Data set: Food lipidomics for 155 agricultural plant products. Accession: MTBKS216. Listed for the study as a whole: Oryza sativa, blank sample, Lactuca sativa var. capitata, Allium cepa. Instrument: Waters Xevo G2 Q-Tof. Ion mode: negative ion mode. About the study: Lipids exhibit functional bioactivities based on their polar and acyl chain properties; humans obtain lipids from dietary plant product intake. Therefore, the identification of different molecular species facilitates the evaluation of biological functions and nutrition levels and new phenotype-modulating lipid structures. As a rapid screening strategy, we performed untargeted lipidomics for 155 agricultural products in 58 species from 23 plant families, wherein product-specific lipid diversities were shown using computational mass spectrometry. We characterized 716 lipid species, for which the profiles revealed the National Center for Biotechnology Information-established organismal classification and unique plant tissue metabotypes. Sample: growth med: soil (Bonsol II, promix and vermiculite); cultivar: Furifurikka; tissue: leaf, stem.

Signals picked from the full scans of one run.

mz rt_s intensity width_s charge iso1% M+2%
176.8410 4 7.5e2 2 - - -
187.8622 5 7.3e2 3 - - -
210.9534 8 7.3e2 1 - - -
176.8443 13 8.1e2 2 - - -
178.8427 13 1.0e3 2 - - -
146.9658 14 1.2e3 1 - - -
342.1115 14 8.6e2 6 - - -
101.0246 15 9.9e2 5 - - -
341.1101 15 6.4e3 5 1 20 -
113.0242 16 1.7e3 4 - - -
151.0425 16 8.2e2 3 - - -
128.9606 16 8.0e2 3 - - -
161.0457 16 7.9e2 5 - - -
179.0556 16 3.1e3 4 - - -
129.0206 16 8.5e2 6 - - -
581.1701 16 4.5e3 6 1 36 8
112.9877 16 3.0e3 5 1 8 -
409.1300 16 1.5e3 6 - - -
257.0825 17 2.4e3 6 - - -
143.0351 17 1.2e3 4 - - -
145.0134 17 8.2e2 2 - - -
145.0618 17 7.7e2 4 - - -
193.0504 17 1.3e3 7 - - -
219.0533 17 9.0e2 4 - - -
142.9985 18 5.2e3 4 - - -
347.0267 18 1.5e3 2 - - -
167.0349 18 1.4e3 6 - - -
174.0099 18 9.2e2 3 - - -
173.0094 18 8.6e3 4 1 7 -
137.0243 18 2.7e3 4 - - -
339.0547 18 2.3e3 4 - - -
422.2113 18 7.4e2 2 1 29 -
465.2389 19 7.8e2 2 - - -
421.2099 20 3.1e3 7 - - -
178.8421 20 1.5e3 16 - - -
375.2055 21 8.3e2 8 - - -
176.8423 21 8.2e2 4 - - -
327.2164 22 1.3e3 5 - - -
411.1820 22 8.3e2 2 - - -
180.9236 24 1.3e3 3 - - -
182.9225 25 8.9e2 3 - - -
134.8649 25 7.6e2 3 - - -
213.1488 26 1.7e4 8 - - -
195.1394 26 8.8e2 5 - - -
214.1527 29 3.3e3 7 - - -
176.8417 36 9.1e2 3 - - -
176.8435 37 8.3e2 20 - - -
109.0385 42 7.7e2 3 - - -
291.1940 51 8.1e2 2 - - -
162.8423 54 7.7e2 1 - - -
291.1974 56 7.1e2 5 - - -
180.8388 58 7.9e2 3 - - -
178.8437 68 1.2e3 5 - - -
293.2131 72 8.8e2 2 - - -
675.3577 74 1.5e3 5 1 42 -
738.3545 75 7.5e2 2 - - -
721.3672 76 3.1e3 11 1 43 -
178.8417 77 1.6e3 27 - - -
722.3719 80 1.0e3 4 - - -
711.3340 80 7.2e2 5 - - -
109.0417 82 8.4e2 3 - - -
180.8388 85 9.0e2 4 - - -
257.1766 89 3.1e3 6 - - -
771.4904 89 9.9e2 6 1 34 -
577.3044 91 1.1e3 9 - - -
325.1842 91 7.1e2 5 - - -
277.2201 94 1.8e3 8 - - -
559.3131 95 2.3e4 10 1 33 8
549.2840 95 5.7e3 11 1 29 43
277.2159 95 2.4e3 4 - - -
513.3076 96 6.9e3 10 1 33 -
576.3036 96 3.2e3 10 1 30 -
178.8431 99 1.4e3 8 - - -
162.8411 101 7.4e2 3 - - -
176.8439 102 1.1e3 24 - - -
187.8634 102 7.8e2 2 - - -
476.2792 103 1.1e3 3 - - -
492.0485 105 8.8e2 5 - - -
271.1915 106 2.2e5 5 1 18 3
199.1707 106 2.7e4 5 1 12 -
434.0317 106 2.3e3 6 - - -
432.0329 106 2.2e3 5 - - -
543.3942 106 2.2e3 4 1 25 -
668.2578 106 1.9e3 6 1 33 74
178.8409 106 1.6e3 8 - - -
397.0620 106 1.5e3 4 - - -
180.8395 106 8.4e2 7 - - -
935.5290 106 7.2e2 5 - - -
565.3726 107 2.8e3 5 1 25 -
399.0632 107 1.1e3 5 - - -
436.0300 107 7.8e2 5 - - -
485.2831 108 4.3e4 4 1 32 5
787.5223 108 1.8e3 4 1 41 -
699.3815 110 8.7e2 5 - - -
561.3286 113 3.1e3 4 1 35 5
515.3233 113 1.2e3 3 - - -
551.3027 113 1.1e3 4 - - -
452.2783 115 1.3e3 3 - - -
452.2709 116 8.4e2 1 - - -
180.8374 120 8.1e2 4 - - -
